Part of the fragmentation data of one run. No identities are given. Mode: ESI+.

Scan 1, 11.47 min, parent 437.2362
m/z (Th)   Height
---------------------
129.9892   71
175.0308   50
184.8855   96
232.0990   50
232.9822   60
253.8756   44
301.1727   44
314.3518   48
320.8711   60
322.3701   58
324.9015   47
351.1436   57
359.2116   57
371.1700   42
372.1780   45
374.9323   48
378.8579   46
381.1664   45
406.7331   58
427.9347   50
434.2198   63
434.7301   63
435.1410   50
435.1972   88
437.2357   999

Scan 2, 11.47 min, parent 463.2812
m/z (Th)   Height
---------------------
149.0238   139
158.9636   194
181.9841   155
209.0425   174
226.9495   999
228.9654   143
253.1404   178
266.1696   139
276.1633   162
291.8745   155
294.7547   174
312.3226   166
326.8707   127
343.7243   151
393.2156   289
399.3334   151
415.1410   174
419.3854   206
420.7233   170
459.3149   159
460.3007   170
461.1500   162
461.1777   194
461.2511   166
461.2990   297
461.3560   147
461.4486   198
461.5527   206

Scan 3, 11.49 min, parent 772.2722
m/z (Th)   Height
---------------------
215.1081   180
226.9400   999
227.9441   419
289.1916   164
355.2079   189
362.9069   472
393.8889   177
416.2333   161
417.8916   171
429.0102   155
430.8782   248
431.7808   161
498.8801   382
540.3247   158
541.8253   161
566.8570   257
566.9304   158
567.8569   192
619.3674   220
634.8419   487
658.8332   180
661.8967   189
701.3434   177
731.0585   183
740.0239   199
768.4937   164
768.7369   161
769.4299   214

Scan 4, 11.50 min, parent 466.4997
m/z (Th)   Height
---------------------
90.9837    261
95.0605    294
99.0621    326
129.9773   287
141.1178   287
149.0105   320
158.9566   333
175.0262   339
191.0567   307
226.9378   366
228.2303   333
233.0541   268
242.2328   999
265.9486   555
271.1290   313
329.1154   287
331.1512   294
332.8556   274
399.1835   261
404.2774   274
419.2923   268
422.1294   274
436.4541   268
463.2630   522
463.7463   874
464.2581   490
464.4456   352
464.4927   607

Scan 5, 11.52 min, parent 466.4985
m/z (Th)   Height
---------------------
106.1427   203
127.1405   183
141.1197   173
214.2064   173
215.2037   223
226.1716   188
226.9339   163
231.0705   267
242.2333   752
243.2308   282
256.2409   193
265.9435   687
270.2720   213
338.1365   173
345.2439   198
357.9991   193
361.1843   237
375.1858   218
401.0732   188
401.1967   188
427.2505   178
445.3578   183
455.9495   193
463.2659   638
463.7492   999
464.1522   297
464.2499   712
464.4892   237

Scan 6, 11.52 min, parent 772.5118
m/z (Th)   Height
---------------------
129.9814   233
158.9539   284
226.9368   999
294.9237   213
295.9204   138
311.3023   131
342.1999   151
362.8979   384
398.8920   143
424.7490   149
425.7298   131
430.8889   179
467.2935   138
489.2852   136
495.5520   133
498.8694   366
511.8097   131
627.8589   131
634.3926   131
634.8424   469
688.4009   131
702.8204   248
707.4387   141
755.5864   174
760.2598   149
770.6226   213
770.7011   136
770.9895   146

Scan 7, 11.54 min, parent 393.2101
m/z (Th)   Height
---------------------
158.9774   999
173.0880   293
184.9095   256
189.1010   225
197.2137   231
214.1979   262
226.9722   556
236.8347   225
252.1633   306
256.9903   225
285.1255   219
295.1978   300
316.2598   244
326.3704   281
347.0724   231
349.2227   231
390.4034   425
391.2375   450

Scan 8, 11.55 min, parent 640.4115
m/z (Th)   Height
---------------------
123.1037   468
158.9781   376
173.0932   440
183.1141   376
226.9673   999
243.1089   412
265.9827   431
283.2801   468
296.3548   412
311.3274   504
329.2641   431
331.2070   422
367.4452   440
369.0119   458
385.2595   422
393.9257   477
404.9480   385
413.4026   385
418.8961   449
505.0044   449
519.3958   477
555.2291   385
569.3622   981
569.4115   660
570.3875   412
572.3314   422
621.7607   440
637.5582   468

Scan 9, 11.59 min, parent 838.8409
m/z (Th)   Height
---------------------
122.1222   97
227.0013   999
248.1526   90
266.0177   183
295.0020   122
321.1683   88
363.0052   442
431.0083   321
499.0117   183
499.4578   102
567.0153   116
582.5363   93
591.8404   120
598.5173   88
634.5781   104
635.0052   132
667.3365   104
703.0164   273
721.6113   99
771.0041   123
771.6451   92
772.0215   129
830.9279   115
834.7018   92
834.7565   134
835.0004   153
835.2423   95
835.5301   104

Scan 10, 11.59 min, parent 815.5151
m/z (Th)   Height
---------------------
158.9976   361
179.1424   368
210.1941   368
227.0020   999
271.0399   383
289.2465   353
319.2343   443
431.0117   533
470.0896   398
480.9929   361
496.4197   390
522.7571   361
534.5002   398
535.3824   458
576.5302   353
584.9023   481
589.5521   353
604.5121   390
634.3024   353
646.5426   420
746.5854   436
750.6700   353
752.0176   390
772.7976   406
799.2369   563
812.7084   383
813.0603   518
813.8982   443

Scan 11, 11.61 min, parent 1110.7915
m/z (Th)   Height
---------------------
226.9390   999
242.7964   85
243.9172   97
265.9460   103
294.9215   171
362.9056   238
404.8805   83
430.8920   215
437.1680   87
466.2056   95
566.8521   107
579.2968   81
608.3742   109
635.8330   81
646.3546   83
687.4821   83
707.3962   81
735.8260   89
751.4288   85
838.7829   145
840.7966   95
885.5646   81
899.5133   81
974.7480   89
1012.3463  91
1040.6697  111
1054.8098  81
1057.6558  93

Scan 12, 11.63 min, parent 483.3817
m/z (Th)   Height
---------------------
129.9793   38
166.0823   30
197.9637   31
205.0712   644
206.0730   134
254.2656   67
265.9450   31
316.1977   39
319.1170   36
323.1184   48
374.1343   30
380.4082   32
411.2110   32
416.3646   32
424.2678   32
441.2690   193
442.2767   48
444.2944   34
446.2472   38
449.2836   32
454.7206   32
464.2295   31
475.0592   36
479.8103   35
480.4798   79
481.2317   999
481.4789   67
481.5185   210

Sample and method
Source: Cyanobacteria
Acquired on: maXis
Preparation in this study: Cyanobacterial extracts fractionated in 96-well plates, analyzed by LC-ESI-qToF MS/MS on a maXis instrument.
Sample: method: LC-ESI-qToF MS/MS, maXis
Data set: Cyanobacteria
